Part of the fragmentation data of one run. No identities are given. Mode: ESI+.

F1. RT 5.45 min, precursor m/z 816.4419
strong (>30%): 361.0751
medium (5-30%): 481.3627 427.2173 362.0768 343.0645 335.0312 299.0766
weak (<5%): 423.3617 269.0678

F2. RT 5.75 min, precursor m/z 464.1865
strong (>30%): 407.1742 224.1078 105.0345
medium (5-30%): 464.1859 441.1490 408.1781 386.1941 385.1918 274.0850 264.1387 117.0711
weak (<5%): 423.1392 225.1129

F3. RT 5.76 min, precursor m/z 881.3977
strong (>30%): 467.1948 437.1945
medium (5-30%): 468.1984 438.1981
weak (<5%): 469.2029

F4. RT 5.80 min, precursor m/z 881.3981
strong (>30%): 468.1984 467.1944 437.1953
medium (5-30%): 469.2036 438.1968

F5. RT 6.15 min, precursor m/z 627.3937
strong (>30%): 351.1844 333.1745 315.1639
medium (5-30%): 352.1888 334.1775 316.1664

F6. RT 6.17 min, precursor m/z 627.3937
strong (>30%): 351.1847 333.1749 315.1640
medium (5-30%): 352.1879 334.1777 316.1680
weak (<5%): 369.1944

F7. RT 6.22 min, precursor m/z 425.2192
strong (>30%): 351.1850 333.1747 315.1626
medium (5-30%): 423.2610 352.1920 335.1849 334.1778 316.1674 295.1529 239.0880 237.1109 235.1286 179.0668 123.0437

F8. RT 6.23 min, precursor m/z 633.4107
strong (>30%): 339.1922
medium (5-30%): 631.3233 341.1577 340.1948 339.1497 337.2379 337.1770 333.1772 321.1838 317.2108 311.1519 269.1375 209.0760 137.0579

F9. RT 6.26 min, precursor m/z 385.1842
strong (>30%): 367.2098 237.1063 197.0752 179.0679 159.1189 137.0552 123.0435 121.1036 115.0061 111.0442

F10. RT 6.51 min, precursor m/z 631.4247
strong (>30%): 353.2008 335.1909 317.1791
medium (5-30%): 354.2039 336.1920 318.1831 181.0848

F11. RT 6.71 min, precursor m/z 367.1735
strong (>30%): 365.2695 347.2577
medium (5-30%): 348.2608 319.2634 237.1104 165.0905 137.0594 135.1156 123.0807 121.0623
weak (<5%): 193.0866 147.0826 137.0958 111.0446

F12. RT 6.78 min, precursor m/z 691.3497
strong (>30%): 271.0977 269.0826 137.0598
medium (5-30%): 395.2849 369.1934 351.1711 323.1374 295.1521 272.0996 271.0666 267.0662 161.0596 138.0638 123.0428

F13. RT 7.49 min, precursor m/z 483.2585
strong (>30%): 481.3578 283.1166 237.1120 223.0925 193.0873 181.0839 137.0589 133.1019 123.0422
medium (5-30%): 353.1590 351.1799 309.1652 251.1269 179.0708

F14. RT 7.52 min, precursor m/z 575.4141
strong (>30%): 575.4131
medium (5-30%): 295.1526 253.1434 237.1077 181.0836
weak (<5%): 551.3104 271.1162 265.1049 195.0992 177.0869 175.0280 169.0844 145.1026 137.0576

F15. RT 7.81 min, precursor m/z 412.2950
strong (>30%): 376.3182
medium (5-30%): 377.3212 331.2148 295.1945 223.0973 209.0794 123.0432
weak (<5%): 283.1203 181.0809 137.0573

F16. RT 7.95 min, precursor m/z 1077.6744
strong (>30%): 1077.6772
medium (5-30%): 337.1754

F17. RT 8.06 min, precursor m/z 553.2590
strong (>30%): 553.2593
medium (5-30%): 419.1784 339.1441 311.1485 309.1666 295.1514 267.1224 251.1262 237.1120 195.0997 181.0839 177.0874 161.0968 137.0574

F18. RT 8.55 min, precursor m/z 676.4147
strong (>30%): 676.4146
medium (5-30%): 562.3510 448.2801 323.1495 237.1108 123.0421
weak (<5%): 385.1828 369.1823 295.1582 283.1160 281.1342 239.1275 209.0774 137.0576

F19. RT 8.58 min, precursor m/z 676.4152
strong (>30%): 676.4152
medium (5-30%): 673.3712 562.3547 448.2822 385.1820 329.1582 323.1502 293.1367 237.1185 223.0913 197.0775 195.0965 137.0573 123.0408

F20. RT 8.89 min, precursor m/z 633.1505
strong (>30%): 633.1501
medium (5-30%): 311.1491 295.1562 237.1105
weak (<5%): 631.3792 351.1786 329.1597 327.1780 313.1608 293.1368 197.0806 195.1011 179.1057 123.0423

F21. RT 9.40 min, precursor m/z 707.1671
strong (>30%): 707.1692
medium (5-30%): 211.0944 197.0804 181.0828 123.0419
weak (<5%): 705.4780 367.1752 295.1496 293.1375 271.1195 237.1105 209.0786 193.0850 179.1013

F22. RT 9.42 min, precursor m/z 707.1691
strong (>30%): 707.1666
medium (5-30%): 705.3874 381.1920 351.1794 323.1533 307.1543 297.1344 295.1510 237.1122 209.0781 197.0791 181.0836 137.0614 123.0423

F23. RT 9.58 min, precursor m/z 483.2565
strong (>30%): 295.1517 237.1112 181.0838 123.0433
medium (5-30%): 483.2567 481.2756 481.2448 253.1431 251.1251 235.1336 209.1165 195.0979 193.0839 179.0683

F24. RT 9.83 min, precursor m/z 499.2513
strong (>30%): 295.1540 237.1103 195.1003 181.0845 179.0685 123.0431
medium (5-30%): 311.1517 293.1381 251.1264 235.1306 223.0959 197.0782 193.0837 137.0576

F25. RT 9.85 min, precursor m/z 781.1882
strong (>30%): 781.1880
medium (5-30%): 425.2117 367.1743 311.1467 307.1492 295.1522 279.1600 267.1248 251.1268 237.1122 197.0792 181.0855 137.0589 123.0429

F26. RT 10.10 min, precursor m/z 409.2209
strong (>30%): 409.2173 351.1792 237.1096 179.0687 123.0430
medium (5-30%): 407.2356 407.2124 349.1661 291.1606 251.1262 223.0912 209.0797 195.0978 179.1060

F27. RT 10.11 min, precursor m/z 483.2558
strong (>30%): 295.1530 237.1106 123.0436
medium (5-30%): 483.2570 481.2427 251.1243 235.1300 223.0952 209.0801 195.0993 193.0841 181.0840 179.1051 179.0689

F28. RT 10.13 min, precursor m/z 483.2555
strong (>30%): 295.1529 237.1105 195.1002 123.0422
medium (5-30%): 481.2466 351.1773 251.1256 238.1132 223.0942 209.0777 181.0833 179.0692 177.0881 137.0580

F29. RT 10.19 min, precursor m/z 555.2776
strong (>30%): 553.2906 309.1654 295.1524 293.1376 267.1204 253.1062 251.1272 237.1108 197.0791 195.1009 193.0865 181.0841 137.0593 123.0426

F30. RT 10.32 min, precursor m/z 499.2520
strong (>30%): 311.1490 295.1531 251.1252 237.1110 235.1311 195.0990 179.0683 123.0426
medium (5-30%): 497.2728 223.0949 197.0792 181.0826 158.9650 137.0577

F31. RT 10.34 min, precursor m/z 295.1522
strong (>30%): 237.1103 179.0689
medium (5-30%): 295.1530 293.1354 238.1135 235.1292 235.0937 195.0995 180.0714 123.0417 90.9769
weak (<5%): 293.1704 236.1000 181.0821

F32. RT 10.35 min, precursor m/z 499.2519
strong (>30%): 309.1674 295.1520 237.1108 235.1298 197.0779 195.0981 193.0846 181.0844 179.0677 137.0583 123.0422
medium (5-30%): 497.2696 311.1469 158.9639

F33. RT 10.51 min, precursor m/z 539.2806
strong (>30%): 539.2811 537.2624 295.1530 237.1112 235.1328 223.0928 195.1013 193.0830 181.0837 137.0580 123.0421
medium (5-30%): 353.1958 351.1770 179.0695

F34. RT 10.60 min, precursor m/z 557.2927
strong (>30%): 557.2872 311.1460 295.1535 251.1255 237.1096 209.0797 197.0793 195.1004 193.0851 181.0841 179.0690 158.9650 137.0592 123.0427

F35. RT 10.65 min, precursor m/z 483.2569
strong (>30%): 295.1517 237.1102 235.1316 195.1005 181.0831 179.0681 123.0426
medium (5-30%): 483.2546 481.2485 293.1364 251.1267 223.0948 209.0790 193.0853

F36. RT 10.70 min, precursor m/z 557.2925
strong (>30%): 555.2758 351.1777 311.1446 295.1532 253.1429 251.1266 237.1107 235.1326 197.0794 195.1000 193.0848 181.0835 137.0575 123.0426

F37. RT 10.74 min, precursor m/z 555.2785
strong (>30%): 351.1771 311.1467 309.1678 295.1513 251.1263 237.1095 226.9511 209.0780 197.0798 195.0995 193.0831 181.0845 137.0589 123.0423

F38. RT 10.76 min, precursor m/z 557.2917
strong (>30%): 557.2889 295.1513 237.1117 223.0949 209.0787 195.1007 193.0845 181.0843 137.0575 123.0423
medium (5-30%): 311.1463 255.1198 179.0684 158.9655

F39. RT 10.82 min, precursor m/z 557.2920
strong (>30%): 557.2919 295.1513 293.1350 251.1264 237.1093 226.9510 223.0946 197.0788 195.0990 193.0839 181.0845 179.0687 137.0578 123.0440

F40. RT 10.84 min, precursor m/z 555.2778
strong (>30%): 309.1645 295.1526 251.1274 237.1108 195.0998 193.0815 181.0843 137.0579 123.0429
medium (5-30%): 553.2931 293.1399 235.1310 197.0787 179.0681

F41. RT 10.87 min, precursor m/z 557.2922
strong (>30%): 557.2936 311.1472 295.1536 251.1230 237.1097 226.9516 209.0781 197.0793 195.0983 193.0836 181.0838 123.0428
medium (5-30%): 179.0690 158.9645

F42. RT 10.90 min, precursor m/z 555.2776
strong (>30%): 553.2954 311.1470 295.1541 253.1048 251.1268 237.1103 235.1318 197.0791 195.1001 181.0839 179.0686 158.9645 137.0579 123.0421

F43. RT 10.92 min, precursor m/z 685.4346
strong (>30%): 685.4349
medium (5-30%): 295.1537 237.1106 226.9540 197.0787 123.0419
weak (<5%): 369.1888 311.1484 267.1202 255.1236 223.0924 209.0790 195.1006 137.0584

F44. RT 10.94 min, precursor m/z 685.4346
strong (>30%): 685.4355
medium (5-30%): 237.1103
weak (<5%): 369.1900 323.1494 311.1469 295.1512 226.9540 197.0788 193.0835 181.0850 179.0703 158.9636 137.0586 123.0432

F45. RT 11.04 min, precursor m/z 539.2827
strong (>30%): 539.2834 537.2670 353.1959 351.1787 295.1543 293.1350 237.1114 195.1020 193.0847 181.0857 179.0685 137.0580 123.0426
medium (5-30%): 251.1267

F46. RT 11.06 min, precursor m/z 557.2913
strong (>30%): 557.2966 311.1476 295.1522 267.1224 251.1245 237.1106 226.9508 197.0778 195.0999 193.0864 181.0840 158.9626 137.0590 123.0424

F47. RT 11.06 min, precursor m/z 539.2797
strong (>30%): 539.2822 537.3047 537.2588 295.1510 237.1104 235.1314 195.0998 181.0847 123.0425
medium (5-30%): 282.2811 251.1269 197.0799 193.0847 179.0690

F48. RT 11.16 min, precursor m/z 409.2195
strong (>30%): 409.2212 237.1098 179.0690
medium (5-30%): 407.2014 351.1767 349.1642 295.1536 293.1364 223.0929 209.0803 195.0983 179.1044 177.0903 123.0430

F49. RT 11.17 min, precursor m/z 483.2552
strong (>30%): 295.1514 237.1110 195.0992 181.0838 179.0693 123.0420
medium (5-30%): 483.2572 481.2407 293.1375 251.1260 235.1349 223.0937 209.0792 137.0575

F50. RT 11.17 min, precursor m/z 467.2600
strong (>30%): 465.2444 295.1540 237.1107 235.1329 209.0804 195.0999 181.0837 123.0429
medium (5-30%): 467.2595 277.1408 251.1260 221.1144 193.0857 179.0683

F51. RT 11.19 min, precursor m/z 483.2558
strong (>30%): 295.1513 237.1101 195.1000 123.0423
medium (5-30%): 483.2531 481.2419 293.1374 251.1250 235.1301 223.0953 209.0798 181.0816 179.0682 177.0897

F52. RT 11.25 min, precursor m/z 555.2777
strong (>30%): 295.1545 251.1260 237.1099 209.0786 197.0790 195.0998 193.0840 181.0839 123.0423
medium (5-30%): 553.2956 311.1454 267.1197 179.0670 158.9658

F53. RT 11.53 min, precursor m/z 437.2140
strong (>30%): 437.2095 267.1210 251.1250 237.1097 209.0802 195.1027 193.0842 179.0672 123.0423
medium (5-30%): 295.1510 235.1316 181.0855 177.0886 121.0624

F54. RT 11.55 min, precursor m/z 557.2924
strong (>30%): 557.2957 555.2786 311.1481 295.1508 251.1256 237.1104 235.1322 226.9524 197.0785 195.0993 181.0851 179.0694 137.0580 123.0429

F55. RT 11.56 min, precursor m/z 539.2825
strong (>30%): 537.2645 295.1510 293.1315 282.2800 237.1105 223.0955 209.0778 197.0798 195.0988 193.0836 181.0837 179.0692 123.0422
medium (5-30%): 539.2778

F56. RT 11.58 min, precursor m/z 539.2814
strong (>30%): 295.1528 293.1367 282.2805 267.1209 251.1255 237.1103 235.1321 200.9533 195.1006 193.0843 181.0849 179.0682 137.0582 123.0433

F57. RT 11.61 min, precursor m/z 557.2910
strong (>30%): 557.2901 311.1491 309.1675 295.1500 251.1257 237.1101 197.0775 195.0995 181.0849 137.0574 123.0424
medium (5-30%): 307.1508 209.0781 179.0683

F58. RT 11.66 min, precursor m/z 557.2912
strong (>30%): 555.2811 311.1454 295.1514 253.1065 251.1286 237.1098 235.1298 223.0935 197.0810 195.1001 193.0831 181.0839 137.0577 123.0421

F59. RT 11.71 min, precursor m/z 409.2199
strong (>30%): 409.2164 237.1101 223.0939 179.0683
medium (5-30%): 407.2046 351.1760 349.1614 209.0785 205.0456 195.1009 181.0818 179.1044 137.0587 123.0417

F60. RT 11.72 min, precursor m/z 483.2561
strong (>30%): 295.1514 237.1103 235.1310 195.1006 181.0842 179.0684 123.0420
medium (5-30%): 293.1371 253.1419 223.0938 209.0793 197.0793 193.0840 137.0590

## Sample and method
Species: Ceratotherium simum simum
MS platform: maXis
Study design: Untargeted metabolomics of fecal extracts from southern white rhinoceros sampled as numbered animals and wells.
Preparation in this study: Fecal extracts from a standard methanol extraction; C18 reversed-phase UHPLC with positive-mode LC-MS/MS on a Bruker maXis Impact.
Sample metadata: material: feces; extract: methanol; method: C18 RP-UHPLC, positive mode, Bruker maXis Impact
Study: SD Zoo - TheWilds - Maxis
